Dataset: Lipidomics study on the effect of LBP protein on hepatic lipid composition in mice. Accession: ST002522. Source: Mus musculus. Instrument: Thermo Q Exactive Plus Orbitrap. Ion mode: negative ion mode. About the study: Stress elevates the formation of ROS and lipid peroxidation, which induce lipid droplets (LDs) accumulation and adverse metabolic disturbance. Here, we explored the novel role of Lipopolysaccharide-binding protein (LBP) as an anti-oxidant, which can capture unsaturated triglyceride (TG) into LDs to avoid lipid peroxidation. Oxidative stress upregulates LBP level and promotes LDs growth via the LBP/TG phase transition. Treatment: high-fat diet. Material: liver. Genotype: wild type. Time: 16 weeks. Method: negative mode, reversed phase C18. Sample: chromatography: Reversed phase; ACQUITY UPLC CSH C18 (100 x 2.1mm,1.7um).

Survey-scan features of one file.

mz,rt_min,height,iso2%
266.967,19.34,6.9e4,-
204.979,19.34,4.1e4,-
205.838,19.37,2.6e5,-
221.901,19.37,8.2e4,-
493.239,19.39,5.1e4,-
341.920,19.41,1.1e5,-
205.986,19.43,6.4e4,-
396.958,19.43,4.5e4,-
545.184,19.43,4.5e4,-
244.893,19.43,4.3e4,-
229.919,19.45,3.5e5,-
323.104,19.45,2.3e5,-
263.888,19.45,1.4e5,-
699.474,19.45,1.0e5,-
303.911,19.45,4.7e4,-
207.835,19.48,2.9e5,-
225.895,19.48,2.9e5,-
415.039,19.48,1.8e5,-
317.963,19.48,8.0e4,-
215.028,19.48,4.0e4,-
457.314,19.50,9.4e4,-
323.851,19.50,5.2e4,-
417.831,19.50,4.6e4,-
244.817,19.50,4.0e4,-
439.782,19.50,3.9e4,-
250.980,19.52,1.2e5,-
256.938,19.52,3.9e4,-
233.913,19.55,4.9e4,-
248.055,19.55,4.1e4,-
266.019,19.55,4.1e4,-
247.981,19.57,1.1e5,-
381.823,19.57,9.9e4,-
472.333,19.57,4.8e4,-
459.324,19.59,2.2e5,-
241.945,19.59,1.6e5,-
594.960,19.59,8.9e4,-
644.956,19.59,7.7e4,-
356.908,19.59,6.6e4,-
488.825,19.59,5.1e4,-
985.630,19.59,4.1e4,-
405.265,19.59,3.9e4,-
504.131,19.61,2.5e5,-
231.916,19.61,2.2e5,-
513.340,19.61,5.4e4,-
527.356,19.64,5.1e4,-
299.221,19.64,4.7e4,-
553.836,19.64,4.4e4,-
251.981,19.64,4.1e4,-
206.941,19.66,6.0e4,-
253.999,19.66,5.7e4,-
339.198,19.66,4.4e4,-
334.137,19.68,6.0e4,-
215.068,19.68,4.5e4,-
310.903,19.68,4.4e4,-
221.080,19.68,4.0e4,-
514.160,19.70,8.8e4,-
554.210,19.70,6.1e4,-
320.836,19.70,5.1e4,-
301.039,19.70,4.3e4,-
587.236,19.70,4.1e4,-
215.867,19.73,2.6e5,-
700.478,19.73,6.0e4,-
544.963,19.73,6.0e4,-
284.193,19.73,4.6e4,-
494.621,19.73,4.4e4,-
308.868,19.73,4.4e4,-
217.996,19.73,4.0e4,-
505.329,19.75,2.0e5,-
546.178,19.75,8.4e4,-
694.953,19.75,6.9e4,-
214.950,19.75,5.9e4,-
618.218,19.75,4.1e4,-
313.822,19.77,6.3e4,-
312.868,19.77,4.6e4,-
735.451,19.77,4.4e4,-
307.896,19.80,1.1e5,-
333.133,19.82,3.4e5,-
299.770,19.82,6.0e4,-
378.795,19.82,5.5e4,-
535.155,19.82,3.8e4,-
215.027,19.84,5.1e4,-
207.868,19.84,4.6e4,-
272.094,19.84,4.4e4,-
512.163,19.89,1.7e5,-
307.802,19.89,4.5e4,-
334.954,19.89,4.1e4,-
317.080,19.91,9.4e4,-
431.854,19.91,4.8e4,-
393.111,19.91,3.8e4,-
500.824,19.93,1.3e5,-
544.181,19.93,1.3e5,-
746.483,19.93,8.4e4,-
499.828,19.93,7.4e4,-
370.763,19.93,4.0e4,-
518.183,19.95,5.2e4,-
269.839,20.00,4.0e4,-
321.854,20.02,1.4e5,-
401.120,20.02,1.2e5,-
361.870,20.02,5.9e4,-
244.930,20.02,4.8e4,-
271.153,20.02,3.9e4,-
202.938,20.07,8.8e4,-
223.884,20.07,6.5e4,-
420.838,20.09,7.4e4,-
391.091,20.09,5.6e4,-
215.068,20.09,4.6e4,-
249.148,20.09,4.0e4,-
416.844,20.11,6.4e4,-
253.808,20.11,3.9e4,-
214.013,20.14,4.2e4,-
616.221,20.16,5.0e4,-
745.480,20.18,1.4e5,-
364.940,20.18,5.4e4,-
327.252,20.18,3.9e4,-
375.711,20.20,1.4e5,-
415.834,20.20,5.8e4,-
379.707,20.20,5.1e4,-
316.907,20.20,5.0e4,-
283.776,20.20,4.4e4,-
271.919,20.23,1.1e5,-
233.929,20.23,1.0e5,-
377.708,20.23,6.7e4,-
357.875,20.25,2.8e5,-
232.930,20.25,1.2e5,-
208.953,20.25,1.1e5,-
289.888,20.25,9.1e4,-
286.860,20.25,6.0e4,-
554.113,20.25,5.8e4,-
391.869,20.25,5.4e4,-
483.821,20.25,5.0e4,-
469.107,20.27,7.3e4,-
449.810,20.27,7.2e4,-
427.860,20.27,7.2e4,-
288.857,20.27,6.0e4,-
554.837,20.27,5.8e4,-
405.078,20.27,4.8e4,-
415.107,20.27,4.7e4,-
459.079,20.27,4.7e4,-
422.834,20.27,4.5e4,-
1092.299,20.27,4.3e4,-
267.846,20.27,3.9e4,-
208.063,20.29,1.8e5,-
384.894,20.29,9.4e4,-
229.935,20.29,6.7e4,-
1090.301,20.29,4.9e4,-
299.000,20.29,4.8e4,-
354.846,20.29,4.4e4,-
366.872,20.32,7.3e4,-
391.894,20.32,6.4e4,-
228.901,20.32,6.4e4,-
323.907,20.32,6.0e4,-
406.815,20.32,4.5e4,-
560.805,20.32,4.4e4,-
424.831,20.32,3.8e4,-
425.862,20.34,1.9e5,-
296.888,20.34,1.6e5,-
493.850,20.34,1.6e5,47
359.873,20.34,1.0e5,-
218.981,20.34,8.0e4,-
388.823,20.34,7.6e4,-
379.080,20.34,7.2e4,-
565.831,20.34,6.0e4,-
276.050,20.34,5.7e4,-
230.898,20.34,5.1e4,-
214.992,20.34,4.7e4,-
445.070,20.34,4.0e4,-
492.818,20.34,3.9e4,-
377.083,20.36,2.1e5,-
364.875,20.36,1.1e5,-
429.857,20.36,1.1e5,-
561.837,20.36,1.0e5,-
298.885,20.36,9.9e4,-
308.868,20.36,6.1e4,-
453.938,20.36,6.0e4,-
827.386,20.36,5.5e4,-
381.956,20.36,5.3e4,-
490.820,20.36,4.9e4,-
551.808,20.36,4.9e4,-
520.869,20.36,4.5e4,-
275.878,20.36,4.5e4,-
517.797,20.36,4.1e4,-
568.837,20.39,1.6e5,-
500.849,20.39,1.5e5,-
341.107,20.39,1.3e5,-
240.927,20.39,1.3e5,-
432.862,20.39,1.3e5,-
392.854,20.39,1.0e5,-
458.864,20.39,9.0e4,-
497.844,20.39,9.0e4,-
638.821,20.39,8.9e4,-
434.859,20.39,8.8e4,-
697.812,20.39,8.2e4,-
451.865,20.39,6.8e4,-
456.811,20.39,6.7e4,-
528.849,20.39,5.8e4,-
459.881,20.39,5.8e4,-
664.824,20.39,5.3e4,-
375.876,20.39,5.2e4,-
537.094,20.39,5.0e4,-
628.792,20.39,4.7e4,-
